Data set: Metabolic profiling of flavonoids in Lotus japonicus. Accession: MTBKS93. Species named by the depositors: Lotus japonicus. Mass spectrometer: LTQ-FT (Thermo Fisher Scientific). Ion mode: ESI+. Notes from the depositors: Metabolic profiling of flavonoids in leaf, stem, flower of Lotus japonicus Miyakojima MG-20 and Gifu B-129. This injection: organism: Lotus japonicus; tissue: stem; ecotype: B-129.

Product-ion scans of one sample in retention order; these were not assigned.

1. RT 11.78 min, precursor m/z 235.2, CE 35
mass,Abund
86.0,100
86.9,6

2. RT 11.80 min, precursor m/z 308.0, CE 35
mass,Abund
130.0,7
174.9,16
178.9,4
192.8,5
201.9,12
208.0,5
209.0,5
211.9,100
212.4,13
244.0,34
244.9,12
265.9,24
279.9,30
280.9,6
298.5,7

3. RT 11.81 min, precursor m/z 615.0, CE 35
mass,Abund
355.0,5
405.0,11
422.9,100
423.9,11
484.0,8

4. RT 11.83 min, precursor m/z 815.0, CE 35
mass,Abund
241.9,7
343.8,14
345.9,15
437.8,66
438.9,11
439.8,100
440.9,7
441.9,22
455.3,6
455.6,6
457.4,7
531.9,11
533.9,13
535.9,8
616.9,5
619.0,7

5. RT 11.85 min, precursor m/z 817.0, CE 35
mass,Abund
242.0,7
343.8,9
345.9,12
347.8,5
437.9,31
438.9,9
439.8,100
440.8,8
441.9,34
442.9,6
457.6,7
531.9,5
533.9,12
535.9,7
619.0,4

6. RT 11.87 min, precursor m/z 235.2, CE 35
mass,Abund
85.9,100
86.9,6
216.9,4

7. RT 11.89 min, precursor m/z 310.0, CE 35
mass,Abund
175.0,6
201.9,9
203.8,22
208.0,6
209.0,11
211.9,12
212.5,7
243.9,26
245.0,22
246.0,58
247.0,14
266.8,9
267.8,56
268.8,6
281.0,12
281.9,100
282.9,18
290.9,9

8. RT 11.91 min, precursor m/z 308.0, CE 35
mass,Abund
130.0,10
174.9,15
178.9,8
201.9,33
208.0,11
209.0,15
211.9,18
212.4,6
244.0,98
245.0,26
265.8,63
266.7,6
266.9,6
269.5,5
275.5,6
279.9,100
281.0,17
298.5,14

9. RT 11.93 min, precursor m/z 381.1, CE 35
mass,Abund
202.0,9
219.0,100
220.1,9
311.9,35
312.9,4

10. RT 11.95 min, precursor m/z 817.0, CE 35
mass,Abund
241.9,7
343.8,12
345.9,13
347.9,7
437.9,44
438.8,9
439.8,100
440.9,14
441.9,38
442.9,5
443.9,7
455.7,6
457.5,7
531.9,7
533.9,15
535.8,5
618.8,4
619.0,6

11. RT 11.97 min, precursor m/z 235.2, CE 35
mass,Abund
86.0,100
86.9,6

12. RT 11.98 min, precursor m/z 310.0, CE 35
mass,Abund
176.9,6
201.9,14
203.9,21
208.0,7
209.0,9
239.9,4
243.9,33
244.9,21
245.9,62
246.9,16
266.8,7
267.8,66
268.8,7
269.0,6
281.0,8
281.9,100
282.9,15
290.9,9

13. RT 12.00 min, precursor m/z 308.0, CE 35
mass,Abund
129.9,11
174.9,11
179.0,7
180.0,4
201.9,43
208.0,13
209.0,13
210.1,5
212.0,4
244.0,99
245.0,33
265.9,74
266.9,12
275.4,6
279.9,100
280.9,14
291.0,6
298.5,11

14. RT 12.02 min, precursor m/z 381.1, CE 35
mass,Abund
202.0,6
219.0,100
220.0,7
311.9,61
312.9,7
313.9,7

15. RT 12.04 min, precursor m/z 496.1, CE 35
mass,Abund
193.0,27
322.0,100
323.0,10
367.0,86
368.0,9

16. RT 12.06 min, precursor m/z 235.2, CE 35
mass,Abund
85.9,100
87.0,5

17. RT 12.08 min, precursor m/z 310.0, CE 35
mass,Abund
147.9,10
176.8,6
202.0,12
204.0,29
208.0,8
209.1,10
210.0,9
243.9,29
245.0,24
246.0,63
247.0,19
266.9,6
267.9,64
268.9,6
280.9,14
281.9,100
282.9,13
291.0,25

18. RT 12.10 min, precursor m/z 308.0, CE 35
mass,Abund
129.9,10
174.8,9
179.0,6
180.0,5
180.1,5
201.9,35
202.9,6
208.0,9
209.0,10
244.0,90
245.0,22
265.9,67
266.9,6
269.5,5
275.5,5
279.9,100
280.9,14
290.9,19

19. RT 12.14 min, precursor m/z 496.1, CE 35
mass,Abund
193.0,22
322.0,100
323.0,11
367.0,83
368.0,11

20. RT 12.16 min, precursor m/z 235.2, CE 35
mass,Abund
85.9,100
86.9,6

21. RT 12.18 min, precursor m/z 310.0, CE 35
mass,Abund
148.0,24
176.9,8
201.9,12
203.9,23
208.0,9
209.0,9
210.1,6
243.9,33
244.9,22
246.0,67
246.9,15
266.8,7
267.8,67
268.9,7
281.0,12
282.0,100
282.9,12
291.0,16

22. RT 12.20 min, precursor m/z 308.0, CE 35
mass,Abund
129.9,9
130.1,8
174.8,11
175.0,10
179.0,7
201.9,48
208.0,9
209.1,12
244.0,100
245.0,31
265.8,55
266.9,8
269.6,7
275.5,7
279.9,96
280.9,15
290.9,14
298.5,8

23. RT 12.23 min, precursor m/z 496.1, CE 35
mass,Abund
193.0,21
322.0,100
323.0,16
367.0,78
368.0,9

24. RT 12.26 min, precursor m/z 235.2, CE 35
mass,Abund
86.0,100
87.0,4

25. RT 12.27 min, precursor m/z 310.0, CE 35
mass,Abund
148.0,9
176.8,7
201.9,12
202.9,7
204.0,27
208.0,7
208.9,6
211.0,6
243.9,23
245.0,17
246.0,72
247.0,17
266.8,6
267.8,56
281.0,16
281.9,100
282.9,17
291.0,9

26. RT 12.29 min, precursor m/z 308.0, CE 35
mass,Abund
129.9,13
174.9,13
178.9,6
179.9,5
201.8,31
208.0,11
209.0,12
243.9,78
245.0,26
246.1,5
265.9,56
266.7,6
269.5,9
276.0,5
279.9,100
280.9,12
286.8,5
298.5,6

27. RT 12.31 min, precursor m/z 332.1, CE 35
mass,Abund
152.0,9
169.9,30
314.1,100
315.1,20

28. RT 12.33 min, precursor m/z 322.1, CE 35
mass,Abund
158.0,6
175.9,10
193.0,100
194.0,7
233.0,6
304.0,5

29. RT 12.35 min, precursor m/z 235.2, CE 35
mass,Abund
86.0,100
86.9,5

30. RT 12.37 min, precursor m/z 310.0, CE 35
mass,Abund
176.8,8
201.9,11
203.9,21
209.0,11
210.0,8
211.0,6
244.0,32
245.0,17
246.0,63
247.0,17
266.7,7
267.0,7
267.8,57
268.9,6
281.0,12
282.0,100
283.0,11
291.1,6

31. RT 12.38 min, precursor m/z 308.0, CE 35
mass,Abund
130.0,12
174.9,17
179.0,8
179.9,5
180.1,4
201.9,38
208.0,10
209.0,15
242.6,5
243.9,95
244.9,26
265.8,70
266.9,10
275.5,5
279.9,100
280.9,15
298.5,7

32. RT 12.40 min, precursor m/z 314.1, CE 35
mass,Abund
130.0,100
240.4,14
241.1,8
247.9,9
249.5,87
250.0,25
250.5,12
271.8,8
273.4,9
273.5,8
276.5,16
282.4,30
282.9,10
284.9,10
297.0,8
305.0,15
305.5,68
306.0,28

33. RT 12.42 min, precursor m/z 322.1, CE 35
mass,Abund
157.9,4
175.9,10
193.0,100
194.0,8
232.9,5
304.0,5

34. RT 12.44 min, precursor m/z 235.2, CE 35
mass,Abund
85.9,100
86.9,5

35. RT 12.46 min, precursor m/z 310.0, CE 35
mass,Abund
174.9,6
176.9,9
201.9,11
202.9,4
204.0,24
209.0,11
210.0,6
243.9,26
245.0,14
246.0,66
247.0,18
266.8,6
267.8,59
268.9,6
281.0,15
281.9,100
282.9,12
291.0,7

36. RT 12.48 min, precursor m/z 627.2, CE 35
mass,Abund
369.0,90
370.0,11
480.0,5
480.3,6
498.0,100
499.0,16
609.1,24
610.0,7
610.3,5

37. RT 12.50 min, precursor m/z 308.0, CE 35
mass,Abund
130.0,7
174.9,11
179.0,8
180.0,6
201.9,33
207.9,6
208.1,5
209.0,11
237.9,5
244.0,100
245.0,30
265.9,58
266.8,7
269.5,5
279.9,90
280.9,15
298.5,11

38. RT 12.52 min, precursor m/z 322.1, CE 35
mass,Abund
157.9,5
175.9,10
193.0,100
194.0,7
233.0,4
304.0,5

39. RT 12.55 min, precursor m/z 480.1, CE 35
mass,Abund
332.9,100

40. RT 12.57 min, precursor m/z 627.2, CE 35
mass,Abund
369.0,100
370.0,16
480.0,6
498.0,98
499.1,19
609.1,20
610.2,6

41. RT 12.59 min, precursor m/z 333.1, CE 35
mass,Abund
260.9,100
261.9,8
314.9,74
315.9,8

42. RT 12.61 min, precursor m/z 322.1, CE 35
mass,Abund
157.9,5
175.9,10
193.0,100
194.0,7
232.9,4
304.0,5

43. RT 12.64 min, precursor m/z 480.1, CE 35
mass,Abund
332.9,100

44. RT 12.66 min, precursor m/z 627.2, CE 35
mass,Abund
369.0,100
370.0,13
480.0,6
498.1,97
499.0,18
609.0,15
610.1,6

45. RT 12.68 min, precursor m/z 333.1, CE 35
mass,Abund
188.9,4
260.9,100
261.9,10
314.9,76
315.9,7

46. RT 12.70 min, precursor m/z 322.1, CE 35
mass,Abund
158.0,7
175.9,11
193.0,100
194.0,8
304.0,4

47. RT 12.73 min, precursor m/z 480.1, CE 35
mass,Abund
333.0,100
334.0,4

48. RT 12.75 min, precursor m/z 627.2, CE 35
mass,Abund
369.0,95
370.0,19
480.0,8
498.0,100
499.0,21
609.1,24
610.1,8

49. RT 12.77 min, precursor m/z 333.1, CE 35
mass,Abund
260.9,100
261.9,9
314.9,63
315.9,9

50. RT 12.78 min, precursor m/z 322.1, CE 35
mass,Abund
157.9,6
175.9,14
192.9,100
194.0,7
233.0,5
304.0,6

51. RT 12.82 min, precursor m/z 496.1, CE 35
mass,Abund
193.0,22
322.0,100
323.0,9
347.9,7
367.0,77
368.0,11

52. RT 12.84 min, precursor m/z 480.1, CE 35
mass,Abund
332.9,100
333.9,4

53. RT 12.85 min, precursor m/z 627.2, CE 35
mass,Abund
369.0,87
370.1,15
480.1,7
498.0,100
499.1,19
609.1,20
610.1,5

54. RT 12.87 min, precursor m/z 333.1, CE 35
mass,Abund
260.9,100
261.9,6
314.9,62
315.9,8

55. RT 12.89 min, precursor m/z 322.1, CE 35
mass,Abund
158.0,8
175.9,14
192.9,100
194.0,8
233.0,5
304.1,6

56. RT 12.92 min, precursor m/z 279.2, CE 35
mass,Abund
86.0,5
132.0,73
148.0,100

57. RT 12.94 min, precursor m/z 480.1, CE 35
mass,Abund
261.0,4
332.9,100
333.9,6

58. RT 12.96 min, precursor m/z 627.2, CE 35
mass,Abund
369.0,100
370.0,13
480.0,7
498.1,95
499.1,19
609.1,21
610.1,5

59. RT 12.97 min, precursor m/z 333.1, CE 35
mass,Abund
188.9,4
260.9,100
261.9,5
314.9,65
316.0,10

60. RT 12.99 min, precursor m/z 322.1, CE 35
mass,Abund
157.9,6
175.9,12
193.0,100
194.0,8
232.9,4
304.0,6

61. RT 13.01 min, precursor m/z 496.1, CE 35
mass,Abund
193.0,22
322.0,100
323.0,9
347.8,6
367.0,70
368.1,10

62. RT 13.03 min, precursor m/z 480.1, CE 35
mass,Abund
332.9,100
333.9,5
439.8,5

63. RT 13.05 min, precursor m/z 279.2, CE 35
mass,Abund
85.9,6
132.0,79
148.0,100

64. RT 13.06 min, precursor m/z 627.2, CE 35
mass,Abund
369.0,84
370.0,8
479.9,5
480.2,6
498.0,100
499.1,14
609.1,17
610.1,7

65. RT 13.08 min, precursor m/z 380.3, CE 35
mass,Abund
132.1,7
249.0,100
250.0,8
309.9,10
310.9,33
311.9,85
312.9,8

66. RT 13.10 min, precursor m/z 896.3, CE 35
mass,Abund
306.9,22
350.5,50
350.8,100
428.9,18
440.7,26
440.8,26
446.7,47
482.3,18
482.6,47
578.6,17
578.8,17
614.3,21
614.5,21
614.8,28
745.9,24
746.5,20
764.9,18
822.5,20

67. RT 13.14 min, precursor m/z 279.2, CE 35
mass,Abund
85.9,5
129.9,4
132.0,74
147.9,100

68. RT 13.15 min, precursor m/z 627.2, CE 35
mass,Abund
369.0,88
370.1,14
480.0,5
498.0,100
499.0,17
609.0,17
610.2,4

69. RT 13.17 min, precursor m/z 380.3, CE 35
mass,Abund
132.1,7
173.0,6
249.0,100
250.0,8
309.9,8
310.9,19
311.9,43
312.9,6

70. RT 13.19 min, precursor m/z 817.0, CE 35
mass,Abund
242.0,9
343.9,10
345.9,19
347.8,13
437.9,49
438.9,13
439.1,6
439.9,100
440.8,17
441.9,48
457.5,5
457.7,5
459.5,5
531.9,6
533.9,17
535.8,9
536.0,9
619.0,8

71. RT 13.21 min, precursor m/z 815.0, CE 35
mass,Abund
242.0,11
341.9,5
343.8,13
345.9,11
347.9,5
437.9,73
438.9,14
439.9,100
440.9,10
441.8,22
455.3,5
455.5,5
457.1,5
457.5,10
531.7,9
533.9,13
617.0,5
619.1,6

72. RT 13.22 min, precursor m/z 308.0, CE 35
mass,Abund
129.9,5
132.0,4
174.9,15
180.0,6
201.9,33
203.0,5
208.0,6
209.0,10
209.2,10
243.9,95
245.0,32
246.0,4
265.9,60
266.9,7
279.9,100
280.8,9

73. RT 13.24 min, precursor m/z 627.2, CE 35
mass,Abund
369.0,100
370.0,16
480.0,5
498.0,99
499.0,20
609.1,20
610.1,6

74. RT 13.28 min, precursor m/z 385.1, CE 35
mass,Abund
133.9,39
135.9,67
231.9,5
250.0,100
251.0,10
